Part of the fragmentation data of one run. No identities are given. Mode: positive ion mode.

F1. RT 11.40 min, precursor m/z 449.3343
Peak  mz  INTENSITY
1  59.0629  0.87
2  104.9929  0.14
3  195.0372  0.18
4  255.0974  0.32
5  262.8860  0.11
6  306.9401  0.18
7  318.9814  0.18
8  344.8923  0.11
9  344.9119  0.17
10  386.9541  0.21
11  388.9418  0.47
12  389.0435  0.13
13  424.9170  0.11
14  449.3376  1.00

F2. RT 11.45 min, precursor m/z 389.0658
Peak  mz  INTENSITY
1  116.9678  0.29
2  134.9783  0.04
3  195.0357  1.00
4  371.0544  0.20
5  389.0643  0.10

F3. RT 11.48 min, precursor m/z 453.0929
Peak  mz  INTENSITY
1  217.0180  0.29
2  259.0650  1.00
3  453.0927  0.30

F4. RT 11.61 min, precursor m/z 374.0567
Peak  mz  INTENSITY
1  122.9806  0.31
2  138.9942  0.09
3  150.9873  0.04
4  228.9030  0.56
5  230.8976  1.00
6  291.9463  0.07
7  314.0041  0.15
8  314.9823  0.06
9  316.0016  0.64
10  317.0088  0.83
11  329.9708  0.18
12  374.0532  0.34

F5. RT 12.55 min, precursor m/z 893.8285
Peak  mz  INTENSITY
1  59.0626  0.07
2  323.0992  0.02
3  324.0984  0.01
4  575.3779  0.01
5  576.3806  0.03
6  592.3837  0.01
7  699.4884  0.03
8  816.6515  0.02
9  827.6553  0.01
10  828.6627  0.12
11  846.6777  0.07
12  858.7122  0.17
13  876.7213  0.07
14  893.8265  1.00

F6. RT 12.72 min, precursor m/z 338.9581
Peak  mz  INTENSITY
1  98.9758  0.41
2  158.9962  0.49
3  219.0183  0.14
4  219.0523  0.32
5  237.0320  0.14
6  256.9691  0.49
7  274.9714  0.21
8  278.8991  0.40
9  278.9267  0.15
10  279.0201  0.14
11  279.0491  0.14
12  281.0890  0.24
13  320.9489  0.38
14  338.9611  1.00

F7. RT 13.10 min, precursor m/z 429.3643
Peak  mz  INTENSITY
1  59.0623  0.22
2  116.9677  0.12
3  193.0205  0.07
4  193.0581  0.08
5  195.0355  0.50
6  235.0680  0.10
7  264.9552  0.11
8  329.0061  0.13
9  346.9648  0.15
10  370.9594  0.09
11  371.0555  1.00
12  371.1635  0.07
13  383.3328  0.09
14  429.3679  0.21

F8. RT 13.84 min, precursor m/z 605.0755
Peak  mz  INTENSITY
1  217.0177  1.00
2  411.0470  0.91
3  605.0759  0.14

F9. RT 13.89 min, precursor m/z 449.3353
Peak  mz  INTENSITY
1  59.0626  0.70
2  195.0361  0.17
3  197.0435  0.10
4  239.0016  0.14
5  262.8938  0.09
6  318.9894  0.11
7  324.9479  0.09
8  344.8988  0.13
9  388.9385  0.19
10  388.9858  0.12
11  404.9702  0.13
12  414.2959  0.08
13  431.8900  0.10
14  449.3381  1.00

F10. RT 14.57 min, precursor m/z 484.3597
Peak  mz  INTENSITY
1  175.0155  0.12
2  231.0784  0.15
3  355.2042  0.32
4  411.2659  1.00
5  467.3289  0.05
6  484.3546  0.15

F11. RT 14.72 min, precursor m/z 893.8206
Peak  mz  INTENSITY
1  59.0626  0.07
2  323.0986  0.02
3  324.0968  0.01
4  575.3773  0.02
5  576.3829  0.04
6  594.3967  0.01
7  699.4896  0.02
8  828.6627  0.11
9  833.8494  0.01
10  846.6722  0.08
11  858.7128  0.14
12  876.7256  0.06
13  893.8278  1.00

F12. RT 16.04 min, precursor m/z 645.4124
Peak  mz  INTENSITY
1  59.0626  0.07
2  128.9546  0.01
3  253.0932  0.01
4  346.8641  0.02
5  348.8733  0.03
6  450.9820  0.18
7  451.0785  0.01
8  472.9651  0.02
9  540.8951  0.02
10  585.1097  0.01
11  585.1775  0.02
12  585.2075  0.02
13  626.9959  0.21
14  645.4123  1.00

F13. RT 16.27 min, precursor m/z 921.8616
Peak  mz  INTENSITY
1  59.0630  0.05
2  757.8105  0.01
3  861.6069  0.01
4  861.8591  0.01
5  861.8922  0.01
6  861.9557  0.02
7  921.8604  1.00

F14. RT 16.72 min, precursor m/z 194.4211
Peak  mz  INTENSITY
1  88.9374  0.17
2  114.9520  0.09
3  116.9681  1.00
4  134.0963  0.04
5  134.9789  0.06
6  135.0907  0.05

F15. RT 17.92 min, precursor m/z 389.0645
Peak  mz  INTENSITY
1  116.9682  0.28
2  134.9786  0.04
3  195.0362  1.00
4  371.0545  0.21
5  389.0650  0.08

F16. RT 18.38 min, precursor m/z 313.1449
Peak  mz  INTENSITY
1  59.0613  0.04
2  91.0547  0.79
3  118.0865  0.11
4  119.0914  0.12
5  149.0232  1.00
6  205.0868  0.25
7  296.2250  0.06
8  313.1458  0.25

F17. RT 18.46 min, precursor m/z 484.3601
Peak  mz  INTENSITY
1  175.0155  0.14
2  231.0776  0.17
3  355.2036  0.38
4  411.2655  1.00
5  467.3253  0.09

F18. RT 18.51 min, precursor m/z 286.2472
Peak  mz  INTENSITY
1  59.0625  1.00
2  121.0989  0.04
3  226.1694  0.04
4  251.1998  0.20
5  269.2115  0.18
6  269.2460  0.06
7  286.2486  0.31

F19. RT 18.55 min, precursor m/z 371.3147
Peak  mz  INTENSITY
1  59.0631  0.78
2  116.9673  0.38
3  129.0540  0.15
4  134.9793  0.10
5  184.8544  0.10
6  195.0354  1.00
7  232.9812  0.27
8  250.9914  0.14
9  268.9500  0.13
10  293.0009  0.21
11  310.9915  0.25
12  329.0061  0.27
13  353.0500  0.14
14  354.3705  0.16

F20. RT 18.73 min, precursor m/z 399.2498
Peak  mz  INTENSITY
1  59.0618  0.07
2  174.9386  0.12
3  199.0726  0.13
4  214.9538  0.22
5  216.9486  0.07
6  216.9858  0.06
7  256.9634  0.47
8  258.9528  0.10
9  274.9741  0.09
10  276.9504  0.07
11  299.1623  0.27
12  338.9673  1.00
13  356.9793  0.13
14  399.2508  0.86

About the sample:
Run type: standard
Method: positive ion mode
Material: lipid standards
Data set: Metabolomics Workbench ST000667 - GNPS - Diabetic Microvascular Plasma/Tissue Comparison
